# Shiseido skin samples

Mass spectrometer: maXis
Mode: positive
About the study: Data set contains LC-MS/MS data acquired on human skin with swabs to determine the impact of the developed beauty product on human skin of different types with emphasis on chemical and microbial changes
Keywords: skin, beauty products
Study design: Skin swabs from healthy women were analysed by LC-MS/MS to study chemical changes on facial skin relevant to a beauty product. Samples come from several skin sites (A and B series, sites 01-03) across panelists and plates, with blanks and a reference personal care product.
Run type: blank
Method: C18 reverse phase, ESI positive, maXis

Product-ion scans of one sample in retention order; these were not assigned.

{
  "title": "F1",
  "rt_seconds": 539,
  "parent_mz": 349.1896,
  "peaks": [[349.1860, 100], [147.1207, 12], [288.1476, 10], [226.9499, 9], [218.9380, 6]]
}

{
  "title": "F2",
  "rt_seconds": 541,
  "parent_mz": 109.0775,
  "peaks": [[109.0766, 100], [99.5140, 35]]
}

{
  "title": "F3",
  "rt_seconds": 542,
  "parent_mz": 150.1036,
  "peaks": [[124.0853, 100], [118.9657, 86]]
}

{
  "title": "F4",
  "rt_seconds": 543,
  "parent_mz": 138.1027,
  "peaks": [[137.1100, 100], [138.1097, 86], [136.9713, 44], [137.0694, 31], [138.0838, 28]]
}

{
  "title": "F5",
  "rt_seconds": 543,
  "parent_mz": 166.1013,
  "peaks": [[166.1005, 100], [125.0846, 24], [147.0870, 22]]
}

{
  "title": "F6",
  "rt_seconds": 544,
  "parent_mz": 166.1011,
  "peaks": [[166.1039, 100], [80.9474, 58], [123.0944, 33], [122.0699, 33], [124.0863, 29], [125.0919, 28], [148.0874, 25], [149.0686, 24], [125.0710, 23]]
}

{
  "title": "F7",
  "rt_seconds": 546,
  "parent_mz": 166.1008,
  "peaks": [[166.0969, 100], [124.0891, 10], [149.0830, 9]]
}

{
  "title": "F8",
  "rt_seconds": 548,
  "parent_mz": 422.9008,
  "peaks": [[360.8440, 100], [246.8896, 50], [300.8833, 47], [158.9648, 38], [222.9159, 37], [226.9559, 33], [228.9552, 33], [376.9051, 33], [240.9174, 29], [200.9246, 28]]
}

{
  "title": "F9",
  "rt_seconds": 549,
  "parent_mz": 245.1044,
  "peaks": [[245.1011, 100], [125.9749, 22]]
}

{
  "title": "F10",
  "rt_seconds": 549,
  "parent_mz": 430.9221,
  "peaks": [[226.9523, 100], [90.9790, 32], [368.8739, 32], [294.9229, 32], [158.9684, 31], [165.0584, 31], [429.2565, 28], [340.8715, 27], [361.3011, 27], [314.9884, 23]]
}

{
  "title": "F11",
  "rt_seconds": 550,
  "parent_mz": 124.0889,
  "peaks": [[124.0881, 100], [83.0602, 1], [105.0680, 1]]
}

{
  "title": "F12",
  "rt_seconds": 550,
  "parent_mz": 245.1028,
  "peaks": [[245.1043, 100], [187.1017, 5]]
}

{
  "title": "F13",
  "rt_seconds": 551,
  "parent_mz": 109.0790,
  "peaks": [[109.0764, 100], [93.0559, 18]]
}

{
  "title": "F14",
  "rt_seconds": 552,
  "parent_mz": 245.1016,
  "peaks": [[245.0981, 100], [124.0859, 29], [176.0710, 20], [227.1905, 18], [159.9653, 12], [228.1192, 12]]
}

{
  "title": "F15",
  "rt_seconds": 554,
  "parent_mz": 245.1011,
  "peaks": [[124.0915, 100], [107.9677, 94], [199.1095, 61], [228.1489, 46], [186.8163, 24]]
}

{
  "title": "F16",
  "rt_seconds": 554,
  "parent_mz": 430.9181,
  "peaks": [[226.9558, 100], [158.9592, 95], [429.3118, 58], [318.8698, 44], [229.2007, 37], [157.0150, 34], [264.8440, 30], [322.8651, 29], [429.2665, 23], [429.3682, 23]]
}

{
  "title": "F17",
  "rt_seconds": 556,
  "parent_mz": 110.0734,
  "peaks": [[110.0754, 100], [108.5202, 27]]
}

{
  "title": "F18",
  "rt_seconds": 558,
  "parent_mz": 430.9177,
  "peaks": [[429.2395, 100], [226.9503, 75], [429.3116, 68], [429.3432, 58], [226.9940, 52], [90.9803, 51], [266.8647, 43], [322.8654, 30], [300.8908, 25], [298.8831, 12]]
}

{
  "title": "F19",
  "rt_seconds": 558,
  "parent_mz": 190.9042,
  "peaks": [[148.0858, 100]]
}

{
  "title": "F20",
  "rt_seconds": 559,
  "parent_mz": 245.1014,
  "peaks": [[245.0980, 100], [137.0763, 31], [203.1523, 23], [124.0887, 15], [175.9596, 9], [161.0809, 6]]
}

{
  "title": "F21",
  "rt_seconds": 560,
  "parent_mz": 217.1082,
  "peaks": [[80.9470, 100], [132.0627, 58], [90.9760, 41], [104.9601, 27], [200.9308, 17]]
}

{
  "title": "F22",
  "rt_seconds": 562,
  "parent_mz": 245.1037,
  "peaks": [[245.1017, 100], [124.0867, 69], [136.9864, 34], [186.0563, 33], [176.9266, 32], [176.0378, 30], [228.2332, 20], [185.9981, 8]]
}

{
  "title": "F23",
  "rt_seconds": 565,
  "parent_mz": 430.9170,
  "peaks": [[158.9619, 100], [429.2532, 91], [226.9524, 89], [78.9736, 42], [294.9454, 41], [90.9786, 39], [340.8770, 25], [278.9003, 24], [391.8763, 23], [317.0776, 22]]
}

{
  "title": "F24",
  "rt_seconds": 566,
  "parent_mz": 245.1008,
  "peaks": [[149.0783, 100], [124.0861, 80], [203.0030, 76], [188.0011, 74], [174.1884, 63], [200.8561, 39]]
}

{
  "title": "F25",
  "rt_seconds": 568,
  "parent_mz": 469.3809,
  "peaks": [[469.3772, 100], [424.9515, 26], [288.1773, 25], [284.8478, 24], [191.9087, 21], [467.3710, 19], [466.9832, 18], [423.3403, 17], [233.9097, 15], [262.8658, 13]]
}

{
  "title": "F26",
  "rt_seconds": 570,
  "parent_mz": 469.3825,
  "peaks": [[469.3811, 100], [467.3664, 21], [422.7850, 14], [184.1760, 10], [121.0041, 8], [434.7659, 7], [424.7991, 6], [287.1700, 6], [242.0142, 5], [421.7860, 5]]
}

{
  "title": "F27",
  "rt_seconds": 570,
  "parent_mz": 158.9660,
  "peaks": [[90.9771, 100]]
}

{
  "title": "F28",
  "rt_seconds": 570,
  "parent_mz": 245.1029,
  "peaks": [[245.1015, 100], [145.9751, 31], [158.9894, 26], [177.0124, 25], [229.1484, 25], [175.1122, 23], [107.9620, 9], [231.0985, 3]]
}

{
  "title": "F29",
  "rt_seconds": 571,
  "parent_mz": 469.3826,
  "peaks": [[469.3819, 100], [305.1851, 15], [422.7953, 14], [251.0991, 11], [401.8362, 10], [287.1762, 10], [420.7827, 9], [326.8824, 8], [383.8268, 8], [216.9283, 8]]
}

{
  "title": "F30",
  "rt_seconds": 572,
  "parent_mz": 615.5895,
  "peaks": [[615.5859, 100], [352.8007, 12], [411.9939, 11], [546.9464, 11], [260.8539, 10], [499.8089, 10], [386.7634, 9], [566.8049, 9], [303.1520, 8], [402.8100, 7]]
}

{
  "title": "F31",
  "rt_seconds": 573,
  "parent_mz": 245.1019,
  "peaks": [[245.1019, 100], [202.1019, 44], [227.1184, 37], [158.9638, 33], [107.9702, 32], [226.9701, 22], [205.1548, 4]]
}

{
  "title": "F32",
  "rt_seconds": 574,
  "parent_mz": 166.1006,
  "peaks": [[166.0995, 100], [124.0877, 31], [147.9939, 26], [149.0702, 20]]
}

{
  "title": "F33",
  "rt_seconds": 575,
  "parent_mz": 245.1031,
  "peaks": [[245.1001, 100], [107.9669, 27], [185.1074, 20], [222.0057, 19], [124.0815, 7]]
}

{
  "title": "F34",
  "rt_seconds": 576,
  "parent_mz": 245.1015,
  "peaks": [[245.0991, 100], [124.0917, 15], [175.9546, 14], [158.9644, 11], [206.1405, 9]]
}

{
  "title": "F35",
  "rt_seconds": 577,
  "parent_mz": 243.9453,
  "peaks": [[135.0750, 100], [242.1646, 77], [130.9362, 22]]
}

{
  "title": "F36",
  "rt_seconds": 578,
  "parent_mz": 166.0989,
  "peaks": [[124.0839, 100], [124.1181, 66], [80.9478, 49]]
}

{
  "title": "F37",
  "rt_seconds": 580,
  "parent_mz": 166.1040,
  "peaks": [[166.1069, 100], [124.0895, 34], [84.0804, 23], [126.1024, 15], [148.0884, 13]]
}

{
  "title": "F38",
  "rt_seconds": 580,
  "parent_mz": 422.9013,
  "peaks": [[240.9178, 100], [360.8524, 59], [222.9023, 45], [218.9175, 38], [242.9141, 38], [280.9123, 37], [338.8857, 36], [376.8923, 36], [82.9540, 32], [348.8925, 31]]
}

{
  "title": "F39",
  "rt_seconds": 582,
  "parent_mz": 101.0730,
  "peaks": [[101.0724, 100], [101.1216, 11], [101.5693, 7], [101.1832, 4], [101.4958, 3]]
}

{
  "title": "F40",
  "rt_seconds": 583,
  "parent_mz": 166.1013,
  "peaks": [[125.0850, 100], [83.0661, 74], [149.0711, 74], [109.0443, 24], [126.1279, 18]]
}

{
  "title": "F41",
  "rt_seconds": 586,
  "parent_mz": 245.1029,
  "peaks": [[245.1016, 100], [107.9670, 16], [127.9330, 2]]
}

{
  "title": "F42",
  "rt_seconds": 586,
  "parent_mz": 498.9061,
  "peaks": [[226.9508, 100], [322.8702, 63], [158.9638, 60], [294.9380, 52], [157.0883, 48], [390.8571, 48], [147.0030, 47], [177.0596, 41], [117.0934, 34], [294.2509, 30]]
}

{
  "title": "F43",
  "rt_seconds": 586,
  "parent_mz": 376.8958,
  "peaks": [[375.2316, 100], [226.9533, 62], [341.2007, 62], [240.9282, 58], [331.0908, 52], [375.3211, 43], [266.0169, 36], [312.7190, 33]]
}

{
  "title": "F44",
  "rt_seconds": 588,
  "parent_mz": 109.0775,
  "peaks": [[109.0780, 100], [108.0817, 33]]
}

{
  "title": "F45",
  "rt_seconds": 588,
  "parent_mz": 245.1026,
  "peaks": [[245.1033, 100], [90.9776, 41], [176.1073, 21], [203.1410, 18], [153.8922, 6], [243.1004, 6]]
}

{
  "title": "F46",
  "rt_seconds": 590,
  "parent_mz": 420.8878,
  "peaks": [[240.9197, 100], [222.9088, 39], [285.1028, 36], [158.9653, 35], [218.9381, 34], [376.8991, 30], [300.8808, 29], [226.9462, 27], [252.8701, 24], [213.7958, 10]]
}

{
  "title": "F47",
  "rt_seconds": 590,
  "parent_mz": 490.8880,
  "peaks": [[222.9093, 100], [377.8908, 36], [299.1232, 33], [416.8304, 33], [376.8852, 32], [352.8915, 31], [416.8813, 30], [223.9249, 29], [305.8562, 25], [304.9764, 24]]
}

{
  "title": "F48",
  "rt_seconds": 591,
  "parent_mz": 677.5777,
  "peaks": [[677.5682, 100], [482.3706, 8], [582.1005, 8], [629.7186, 7], [675.2882, 7], [447.2022, 5], [447.3134, 5], [158.9747, 5], [630.7324, 5], [312.2958, 4]]
}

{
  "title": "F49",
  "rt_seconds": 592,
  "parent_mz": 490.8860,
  "peaks": [[240.9200, 100], [489.3010, 57], [226.9516, 41], [191.0250, 41], [216.9241, 35], [444.9026, 32], [313.0550, 32], [401.8421, 28], [348.8954, 27], [378.8529, 25]]
}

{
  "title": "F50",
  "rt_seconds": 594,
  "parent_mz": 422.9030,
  "peaks": [[308.9077, 100], [240.9182, 70], [226.9546, 58], [376.8954, 40], [360.8413, 37], [158.9634, 27], [348.8929, 26], [399.8798, 23], [213.0341, 19], [216.9188, 18]]
}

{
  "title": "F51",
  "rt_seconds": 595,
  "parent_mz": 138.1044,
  "peaks": [[138.1079, 100], [111.0557, 13]]
}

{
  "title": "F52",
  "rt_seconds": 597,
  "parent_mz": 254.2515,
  "peaks": [[254.2519, 100], [252.1651, 17], [212.2340, 12], [203.9004, 9], [213.0818, 8]]
}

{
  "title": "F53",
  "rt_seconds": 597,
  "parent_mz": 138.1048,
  "peaks": [[138.1029, 100], [97.0791, 6], [98.1004, 4]]
}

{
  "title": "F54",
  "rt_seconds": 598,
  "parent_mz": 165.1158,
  "peaks": [[143.9953, 100], [162.0063, 47], [165.1162, 41], [85.9636, 37], [84.9608, 34], [125.0883, 30], [100.9601, 28], [84.9817, 26], [129.9710, 26], [153.0056, 24]]
}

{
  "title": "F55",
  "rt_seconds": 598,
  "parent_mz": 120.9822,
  "peaks": [[84.9603, 100], [102.9710, 50], [120.9824, 45]]
}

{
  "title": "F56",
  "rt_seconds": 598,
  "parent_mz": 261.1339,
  "peaks": [[261.1307, 100], [250.9384, 44], [236.9605, 24], [235.9483, 23], [201.9187, 20], [224.9366, 16], [211.8952, 13], [221.9316, 13], [248.9761, 13], [226.9454, 10]]
}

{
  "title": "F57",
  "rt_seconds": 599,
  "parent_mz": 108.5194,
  "peaks": [[89.9633, 100], [95.0311, 77], [98.0174, 45], [90.0066, 42], [100.0152, 30], [88.0263, 30], [89.0054, 26], [97.9907, 24], [98.0672, 6]]
}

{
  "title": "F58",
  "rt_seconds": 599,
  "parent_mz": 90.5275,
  "peaks": [[88.0240, 100], [79.0193, 19], [90.5248, 15], [81.5206, 10], [88.5275, 8], [79.5225, 5], [88.4403, 5]]
}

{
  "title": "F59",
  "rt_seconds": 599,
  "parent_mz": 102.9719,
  "peaks": [[84.9605, 100], [102.9703, 31], [88.0226, 13], [79.0191, 12], [97.0299, 10], [81.0159, 3], [91.0274, 2]]
}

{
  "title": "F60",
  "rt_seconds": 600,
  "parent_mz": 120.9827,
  "peaks": [[84.9606, 100], [102.9708, 52], [120.9810, 46], [102.9942, 3]]
}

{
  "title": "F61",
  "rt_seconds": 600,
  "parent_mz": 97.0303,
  "peaks": [[86.0100, 100], [89.0034, 73], [79.0013, 66], [87.0052, 48]]
}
